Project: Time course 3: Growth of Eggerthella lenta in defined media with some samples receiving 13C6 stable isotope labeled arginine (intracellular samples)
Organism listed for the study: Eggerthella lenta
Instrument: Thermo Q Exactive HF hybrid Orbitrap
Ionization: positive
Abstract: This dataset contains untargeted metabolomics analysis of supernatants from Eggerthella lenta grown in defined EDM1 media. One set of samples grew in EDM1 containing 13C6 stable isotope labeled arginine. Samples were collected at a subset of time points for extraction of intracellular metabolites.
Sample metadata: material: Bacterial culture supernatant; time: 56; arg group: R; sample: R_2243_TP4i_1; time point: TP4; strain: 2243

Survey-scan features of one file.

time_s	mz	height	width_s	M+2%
397	196.1802	1.5e5	14	-
397	215.1041	9.6e4	21	-
397	709.0739	7.0e4	4	-
397	158.0347	4.2e4	12	-
398	715.0648	1.0e5	6	-
398	215.1039	9.5e4	10	-
398	118.0691	5.0e4	15	-
398	214.1122	2.2e5	21	-
398	226.2039	8.6e4	3	-
398	87.0944	6.9e4	9	-
399	360.2016	1.1e5	5	-
400	60.0446	2.6e5	6	-
400	84.9112	2.3e5	3	-
400	74.1081	9.3e4	13	-
400	244.1000	6.8e4	3	-
400	215.1509	4.2e4	29	-
401	84.9113	3.2e5	4	-
401	196.1615	1.9e5	15	-
401	186.9299	5.2e4	7	-
401	210.1124	1.0e5	3	-
401	197.1684	6.5e4	20	-
402	101.1074	5.0e5	13	-
402	206.0850	3.8e5	6	-
402	73.0762	3.3e5	16	-
402	214.0671	2.3e5	5	-
402	95.0492	1.8e5	37	-
402	88.0951	1.8e5	6	-
402	86.9087	1.3e5	5	-
402	188.0738	8.6e4	4	-
402	196.1197	5.1e4	19	-
402	122.0271	4.7e4	5	-
403	115.0867	4.5e5	116	-
403	92.0370	2.2e5	7	-
403	60.0640	1.4e5	10	-
403	125.0711	8.9e4	8	-
403	192.1233	5.4e4	3	-
403	233.1220	4.7e4	20	-
403	229.9065	4.4e4	3	-
403	214.1054	4.2e5	17	-
403	196.1804	1.4e5	4	-
403	316.1756	1.3e5	3	-
403	145.1085	1.1e5	3	-
403	154.1340	7.1e4	70	-
403	87.0941	5.6e4	4	-
403	78.0422	5.4e4	5	-
404	214.1429	1.3e5	4	-
404	214.1225	9.3e4	6	-
405	88.0951	1.7e5	32	-
405	214.0604	8.1e4	8	-
406	77.0389	6.1e5	5	-
406	196.1615	1.9e5	2	-
406	198.1769	1.8e5	10	-
406	149.0922	1.4e5	3	-
406	258.1444	9.1e4	4	-
406	196.1522	4.5e4	11	-
406	167.1292	4.2e4	13	-
406	214.0671	2.3e5	4	-
406	159.0919	1.3e5	3	-
406	171.1128	5.9e4	5	-
406	140.9958	5.5e4	14	-
406	122.0711	5.0e4	2	-
406	214.0496	4.4e4	8	-
406	198.1598	4.3e4	11	-
406	101.0710	4.2e4	18	-
407	70.0653	5.8e5	22	-
407	112.8958	3.3e5	3	-
407	146.0602	1.2e5	4	-
407	114.8929	1.1e5	4	-
407	132.0810	8.5e4	2	-
407	206.0949	6.5e4	2	-
408	281.0092	5.0e5	3	-
408	265.1119	3.5e5	4	-
408	214.1191	9.4e4	13	-
408	144.0809	8.1e4	4	-
408	266.1517	6.2e4	4	-
408	101.1074	4.6e5	33	-
408	167.0833	3.1e5	3	-
408	92.0370	2.4e5	7	-
408	117.1387	1.2e5	13	-
408	121.0780	7.8e4	3	-
408	130.0652	7.6e4	6	-
408	93.0700	7.2e4	2	-
408	121.0873	4.9e4	15	-
408	180.1500	4.1e4	21	-
409	131.0493	5.0e5	3	-
409	325.9597	4.3e5	3	-
409	149.0599	3.6e5	3	-
409	409.9209	3.0e5	3	-
409	107.0492	2.6e5	4	-
409	91.0543	1.7e5	4	-
409	196.1806	1.3e5	9	-
409	493.8827	1.1e5	3	-
409	327.9576	8.7e4	3	-
409	379.1688	7.4e4	3	-
409	661.8057	6.5e4	3	-
409	577.8437	6.4e4	2	-
409	495.8806	4.8e4	3	-
409	200.0746	4.6e4	13	-
409	60.4986	4.2e4	3	-
410	203.2236	1.6e5	8	-
410	156.0423	6.9e4	7	-
410	214.0310	2.8e5	21	-
410	247.0579	1.8e5	4	-
410	380.2184	1.8e5	3	-
410	201.0887	1.1e5	7	-
410	160.0971	8.5e4	4	-
410	628.6912	7.4e4	6	-
410	214.1306	5.7e4	11	-
411	79.9898	1.4e5	6	-
411	198.0524	4.6e4	3	-
412	234.1258	7.1e5	6	-
412	458.7704	3.2e5	9	-
412	374.8089	2.8e5	9	-
412	236.1409	2.0e5	7	-
412	626.6935	1.2e5	7	-
412	214.0540	8.2e4	13	-
412	63.0104	7.8e4	6	-
412	294.8434	7.1e4	4	-
412	63.0114	6.0e4	6	-
412	210.8827	4.4e4	3	-
412	126.9209	8.6e4	5	-
413	376.8072	8.6e4	8	-
413	710.6546	8.1e4	7	-
413	214.9775	6.4e4	8	-
413	796.6143	5.7e4	5	-
413	542.7319	2.2e5	9	-
413	794.6162	6.5e4	6	-
413	421.2368	5.0e4	4	-
413	197.0687	5.0e4	7	-
414	544.7303	1.2e5	8	-
414	75.0936	9.8e4	49	-
415	198.1768	1.5e5	7	-
415	213.2074	6.9e4	5	-
415	460.7686	1.5e5	8	-
415	142.0039	1.3e5	8	-
416	132.5290	1.0e5	4	-
416	131.6770	1.0e5	4	-
416	627.8204	7.8e4	4	-
416	131.6741	6.8e4	6	-
416	643.2904	4.2e4	4	-
417	345.1845	4.3e5	4	-
417	291.9753	2.0e5	3	-
417	232.0271	1.2e5	4	-
417	459.8980	7.5e4	4	-
417	375.9366	7.3e4	4	-
417	543.8597	6.6e4	4	-
417	439.0334	6.4e4	5	-
417	69.0700	6.2e4	4	-
417	437.9056	5.4e4	9	-
417	461.8964	4.6e4	3	-
417	192.0403	4.5e4	4	-
417	280.8187	1.1e5	9	-
417	173.1285	7.1e4	4	-
418	282.8160	7.8e4	8	-
419	176.0916	9.3e4	3	-
420	214.1088	2.6e5	10	-
420	233.1216	4.3e4	6	-
420	203.2238	6.1e4	7	-
420	217.0979	5.3e4	7	-
420	353.9442	4.8e4	6	-
421	115.0867	6.3e5	16	-
421	102.1278	3.1e5	28	-
421	112.8958	2.8e5	12	-
421	60.0446	2.3e5	29	-
421	85.0761	1.7e5	12	-
421	196.1804	1.3e5	13	-
421	60.0639	1.0e5	18	-
421	215.1046	9.8e4	25	-
421	98.0714	9.7e4	19	-
421	127.0867	8.2e4	34	-
421	60.0558	7.7e4	29	-
421	231.1301	6.5e4	8	-
421	214.0482	6.3e4	5	-
421	213.9758	4.2e4	8	-
422	77.0389	5.1e5	7	-
422	150.1127	8.4e4	30	-
422	214.1191	8.3e4	26	-
422	215.1032	7.6e4	13	-
422	227.2120	6.6e4	3	-
422	196.1836	5.8e4	22	-
422	352.8165	5.7e4	5	-
422	159.1211	5.2e4	14	-
422	172.1528	4.8e4	32	-
422	212.8525	4.3e4	10	-
422	198.1768	1.4e5	3	-
422	114.8929	8.6e4	13	-
422	200.1643	5.2e4	17	-
422	214.1289	5.0e4	7	-
423	72.0809	7.2e5	5	-
423	74.0985	2.7e5	7	-
424	115.0867	6.4e5	3	-
424	268.8546	6.6e4	7	-
425	139.1231	3.3e5	12	-
425	214.1227	6.4e4	10	-
425	139.9149	6.4e4	13	-
425	174.8959	4.5e4	10	-
426	214.1483	2.4e5	17	-
426	74.1084	7.7e4	14	-
427	69.0700	3.8e5	2	-
427	113.1074	2.9e5	11	-
427	192.0402	5.2e4	7	-
427	439.0329	4.4e4	3	-
427	72.0809	7.2e5	3	-
427	232.0270	3.6e5	4	-
427	269.9829	2.6e5	5	-
427	104.0707	1.5e5	31	-
427	345.1844	1.2e5	3	-
427	121.0875	1.0e5	3	-
427	254.0085	7.9e4	6	-
427	273.0535	6.7e4	4	-
427	152.0475	6.5e4	28	-
427	448.2103	6.5e4	2	-
427	90.0914	6.2e4	6	-
427	228.1964	6.1e4	22	-
427	447.2027	5.7e4	3	-
427	234.0270	5.3e4	5	-
427	159.1494	4.9e4	19	-
427	363.1210	4.7e4	2	-
427	263.0246	4.7e4	4	-
427	198.1238	4.6e4	34	-
427	132.5296	4.3e4	4	-
428	130.0865	4.2e5	4	-
428	214.1260	4.7e4	12	-
428	119.0856	4.7e4	25	-
428	362.1134	4.6e4	4	-
429	72.0810	4.9e5	4	-
429	97.0761	2.4e5	3	-
429	215.0112	1.2e5	3	-
429	221.0928	8.8e4	3	-
429	116.0837	6.4e4	3	-
429	137.0687	2.3e5	3	-
429	155.1180	6.3e4	32	-
429	277.0247	5.6e4	4	-
429	143.1542	4.3e4	10	-
431	62.0602	4.8e5	3	-
431	170.1597	1.2e5	3	-
431	187.1077	5.6e4	5	-
432	72.0809	7.1e5	3	-
432	77.0389	4.8e5	9	-
432	172.0971	7.0e4	3	-
433	214.0340	2.2e5	8	-
433	109.0761	5.7e4	67	-
433	196.1594	1.1e5	27	-
433	87.0932	5.0e4	15	-
434	214.0673	1.9e5	9	-
434	113.9638	6.8e4	29	-
435	97.9689	8.6e4	30	-
435	138.1026	6.1e4	3	-
435	231.1029	4.8e4	28	-
435	214.1346	4.6e4	5	-
435	197.1678	4.5e4	21	-
435	214.0403	4.4e4	5	-
435	223.9882	4.2e4	28	-
435	144.9823	5.0e5	20	43
435	214.0635	1.2e5	5	-
435	172.9566	6.0e4	12	-
435	214.1261	5.2e4	5	-
435	233.1218	4.5e4	13	-
436	85.0761	1.4e5	7	-
436	214.0560	5.5e4	7	-
436	203.0318	4.8e4	4	-
436	214.0499	4.6e4	8	-
437	214.1122	1.4e5	17	-
437	187.0580	8.9e4	5	-
437	287.8889	4.7e4	10	-
439	90.0551	2.1e5	17	-
439	159.9694	1.1e5	20	-
439	139.1231	3.3e5	9	-
439	153.1024	2.8e5	8	-
439	136.0758	2.0e5	16	-
440	115.0867	7.2e5	5	-
441	101.1074	4.0e5	6	-
441	194.0225	1.9e5	4	-
441	353.0288	1.6e5	3	-
441	271.9656	1.4e5	5	-
441	245.0046	1.2e5	4	-
441	249.9830	1.1e5	5	-
441	375.0107	8.2e4	3	-
441	61.0109	7.4e4	3	-
441	248.9751	7.0e4	5	-
441	209.9967	6.7e4	3	-
441	239.9542	6.0e4	4	-
441	138.1142	5.6e4	3	-
441	171.1129	4.4e4	30	-
441	196.1521	4.1e4	17	-
441	106.0864	2.9e5	9	-
441	214.0311	2.2e5	15	-
441	102.0551	1.6e5	4	-
441	122.0812	1.2e5	5	-
441	214.1158	1.1e5	13	-
441	352.0215	6.4e4	3	-
441	87.0264	5.5e4	3	-
441	251.9843	4.4e4	7	-
442	138.0552	1.1e5	3	-
443	72.0809	6.2e5	3	-
443	70.0653	4.4e5	7	-
443	139.1231	3.9e5	80	-
443	101.1074	3.5e5	60	-
443	136.0619	1.7e5	56	-
443	85.0761	1.4e5	7	-
443	88.0951	1.3e5	21	-
443	197.1685	4.3e4	15	-
443	111.0918	3.0e5	19	-
443	102.1278	2.3e5	15	-
443	73.0762	2.1e5	7	-
443	214.1441	1.6e5	8	-
443	142.0977	5.4e4	34	-
443	214.0566	4.7e4	3	-
443	140.9958	4.6e4	35	-
444	196.1805	1.1e5	25	-
444	157.1032	8.0e4	4	-
444	186.9813	5.2e4	7	-
445	77.0389	4.6e5	7	-
445	215.1046	8.2e4	17	-
445	231.1299	5.7e4	10	-
445	74.1087	5.1e4	9	-
445	95.0492	1.8e5	13	-
445	73.0761	1.7e5	7	-
446	196.1782	8.9e4	9	-
446	184.9854	8.4e4	27	-
447	214.1223	5.6e4	12	-
449	122.0636	8.3e4	3	-
449	105.0370	6.6e4	3	-
449	194.1179	3.2e5	40	-
449	83.0604	1.1e5	5	-
452	77.0389	4.2e5	5	-
452	60.0446	1.5e5	7	-
452	90.9767	8.1e4	10	-
452	214.1190	7.5e4	5	-
452	214.0568	5.1e4	5	-
452	231.1302	4.1e4	9	-
452	106.0864	1.6e5	8	-
452	213.2075	6.8e4	5	-
452	103.9556	5.0e4	13	-
452	142.9482	4.9e4	19	-
452	209.9459	4.3e4	11	-
453	195.1216	4.9e4	42	-
453	233.1221	4.7e4	13	-
455	107.9668	5.5e4	9	-
455	304.8937	5.5e4	15	-
455	164.9301	4.9e4	5	-
456	242.9263	6.0e4	3	-
456	216.9231	4.4e4	6	-
457	90.9767	7.3e5	3	-
457	98.0602	4.8e5	4	-
457	214.1092	1.6e5	3	-
457	133.1103	4.4e4	3	-
458	116.0620	1.9e5	4	-
458	120.1035	3.9e5	59	-
458	226.0454	2.7e5	6	-
458	189.0871	1.6e5	9	-
458	362.0202	1.3e5	4	-
458	84.0809	1.2e5	30	-
458	165.0549	1.0e5	5	-
458	89.1074	8.4e4	21	-
458	214.0605	7.7e4	8	-
458	294.0327	5.3e4	5	-
458	430.0076	4.3e4	5	-
459	182.0814	7.1e5	6	-
459	362.9265	4.3e5	6	-
459	218.1137	3.3e5	9	-
459	201.0874	2.2e5	8	-
459	231.0910	1.1e5	9	-
459	162.1126	8.7e4	8	-
459	116.0824	8.0e4	9	-
459	234.0347	5.2e4	10	-
459	140.0684	4.8e4	9	-
459	702.8633	4.2e4	4	-
459	116.0469	3.7e5	3	-
459	430.9143	3.1e5	5	-
459	218.1517	1.6e5	6	-
459	566.8892	1.4e5	5	-
459	116.0554	1.1e5	6	-
460	240.0956	4.3e5	7	-
460	294.9391	3.0e5	6	-
460	498.9015	2.1e5	5	-
460	211.0694	1.7e5	8	-
460	262.0775	7.6e4	6	-
460	206.1021	7.1e4	5	-
460	634.8761	7.1e4	5	-
461	116.0932	5.8e5	9	-
461	64.0160	5.0e5	7	-
461	116.0645	4.3e5	8	-
461	298.0253	2.6e5	6	-
461	363.9970	2.0e5	6	-
461	431.9844	1.8e5	6	-
461	434.0002	1.2e5	6	-
461	230.0375	1.2e5	6	-
461	501.9876	1.2e5	6	-
461	499.9722	1.1e5	6	-
461	569.9744	6.6e4	5	-
461	220.1677	6.0e4	9	-
461	233.0510	5.2e4	5	-
461	144.0851	5.0e4	10	-
461	78.0422	4.5e4	11	-
461	116.4223	9.8e4	6	-
462	214.0705	3.0e5	6	-
462	366.0124	1.3e5	6	-
462	367.0829	1.2e5	4	-
462	435.0707	6.8e4	4	-
